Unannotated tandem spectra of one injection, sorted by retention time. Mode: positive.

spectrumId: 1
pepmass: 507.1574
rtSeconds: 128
mz_array: [507.1572, 420.1244, 395.1189, 377.1118, 266.1055, 245.1179, 244.1135, 226.1066, 155.0602, 147.0816, 130.0578, 129.0740, 110.0473, 84.0628]
intensity_array: [1.00, 0.04, 0.03, 0.05, 0.09, 0.03, 0.31, 0.05, 0.04, 0.06, 0.04, 0.11, 0.47, 0.10]

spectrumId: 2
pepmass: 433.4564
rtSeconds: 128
mz_array: [389.0881, 388.0862, 374.0907, 314.1044, 296.0984, 285.0406, 221.0559, 217.0717, 193.0674, 165.0422, 110.0474, 101.0491, 86.0779, 84.0260]
intensity_array: [0.11, 1.00, 0.11, 0.18, 0.17, 0.18, 0.25, 0.39, 0.13, 0.12, 0.39, 0.16, 0.17, 0.16]

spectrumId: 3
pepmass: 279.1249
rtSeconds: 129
mz_array: [256.1091, 230.0995, 212.0928, 210.1130, 208.1135, 185.1242, 183.1080, 129.0734, 117.0471, 116.0447, 86.0774, 84.0619, 84.0257]
intensity_array: [0.11, 0.33, 0.05, 0.04, 0.05, 0.05, 0.05, 0.66, 0.06, 1.00, 0.26, 0.39, 0.06]

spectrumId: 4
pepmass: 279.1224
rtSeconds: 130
mz_array: [270.1183, 256.1069, 230.0972, 212.0913, 185.1224, 129.0723, 117.0458, 116.0439, 86.0764, 84.0613, 84.0254]
intensity_array: [0.05, 0.11, 0.30, 0.06, 0.05, 0.75, 0.06, 1.00, 0.30, 0.45, 0.06]

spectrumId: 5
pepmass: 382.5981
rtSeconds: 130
mz_array: [363.0937, 259.0154, 245.1115, 244.1093, 217.0806, 196.0157, 195.0310, 185.0492, 167.0426, 147.0786, 110.0458, 102.0309, 84.0611, 84.0243]
intensity_array: [0.21, 0.26, 0.12, 1.00, 0.20, 0.31, 0.29, 0.14, 0.42, 0.16, 0.25, 0.17, 0.13, 0.20]

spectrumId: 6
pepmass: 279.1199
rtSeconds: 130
mz_array: [270.1172, 256.1042, 230.0958, 212.0877, 208.1111, 185.1210, 129.0711, 117.0458, 116.0427, 86.0758, 84.0604, 84.0240]
intensity_array: [0.04, 0.09, 0.32, 0.04, 0.05, 0.04, 0.40, 0.07, 1.00, 0.22, 0.27, 0.07]

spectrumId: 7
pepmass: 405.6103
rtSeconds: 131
mz_array: [391.1015, 292.0573, 245.0713, 244.0688, 227.0470, 181.0521, 147.0396, 147.0076, 137.0448, 136.0418, 130.0176, 129.0700, 119.0193, 91.0317]
intensity_array: [0.08, 0.06, 0.07, 0.44, 0.04, 0.13, 0.12, 0.12, 0.09, 1.00, 0.06, 0.12, 0.07, 0.07]

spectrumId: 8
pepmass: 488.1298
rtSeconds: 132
mz_array: [488.1311, 486.1696, 342.0982, 341.0977, 338.7653, 263.0407, 245.0685, 244.0691, 217.0791, 147.0397, 120.0508, 116.0417, 110.0435, 86.0750]
intensity_array: [1.00, 0.24, 0.19, 0.81, 0.18, 0.21, 0.98, 0.96, 0.63, 0.32, 0.69, 0.19, 0.17, 0.18]

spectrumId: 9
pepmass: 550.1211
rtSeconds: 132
mz_array: [550.1212, 533.1186, 532.1155, 461.0953, 443.0912, 234.0488, 227.0562, 201.0722, 193.0110, 173.0833, 165.0234, 137.0355, 110.0428, 86.0745]
intensity_array: [0.46, 0.27, 1.00, 0.04, 0.08, 0.10, 0.20, 0.06, 0.11, 0.06, 0.16, 0.22, 0.57, 0.08]

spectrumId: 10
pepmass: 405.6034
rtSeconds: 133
mz_array: [244.0638, 233.1037, 181.0473, 147.0374, 147.0046, 137.0430, 136.0390, 130.0147, 129.0668, 120.0485, 119.0172, 91.0300, 86.0737, 84.0579]
intensity_array: [0.34, 0.13, 0.13, 0.14, 0.12, 0.09, 1.00, 0.09, 0.18, 0.19, 0.09, 0.11, 0.14, 0.11]

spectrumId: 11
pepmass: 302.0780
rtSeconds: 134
mz_array: [261.0529, 245.0664, 244.0624, 233.0651, 227.0413, 215.0697, 197.0746, 169.0865, 147.0365, 136.0377, 130.0142, 115.0539, 86.0723, 84.0211]
intensity_array: [0.34, 0.14, 0.97, 0.36, 0.42, 0.21, 1.00, 0.45, 0.30, 0.86, 0.77, 0.14, 0.15, 0.77]

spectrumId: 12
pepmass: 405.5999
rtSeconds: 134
mz_array: [261.0855, 244.0629, 233.1012, 181.0486, 147.0358, 147.0045, 137.0416, 136.0376, 129.0668, 120.0473, 119.0162, 91.0289, 86.0728, 84.0569]
intensity_array: [0.12, 0.40, 0.32, 0.12, 0.17, 0.10, 0.09, 1.00, 0.24, 0.48, 0.12, 0.12, 0.35, 0.18]

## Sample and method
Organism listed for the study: Escherichia coli
Mass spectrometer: maXis 4G
Study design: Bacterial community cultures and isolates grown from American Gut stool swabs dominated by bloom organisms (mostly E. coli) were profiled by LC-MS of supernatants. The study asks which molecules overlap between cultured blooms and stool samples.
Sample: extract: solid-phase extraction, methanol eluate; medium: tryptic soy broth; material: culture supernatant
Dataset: AMG Bloom Attack
MassIVE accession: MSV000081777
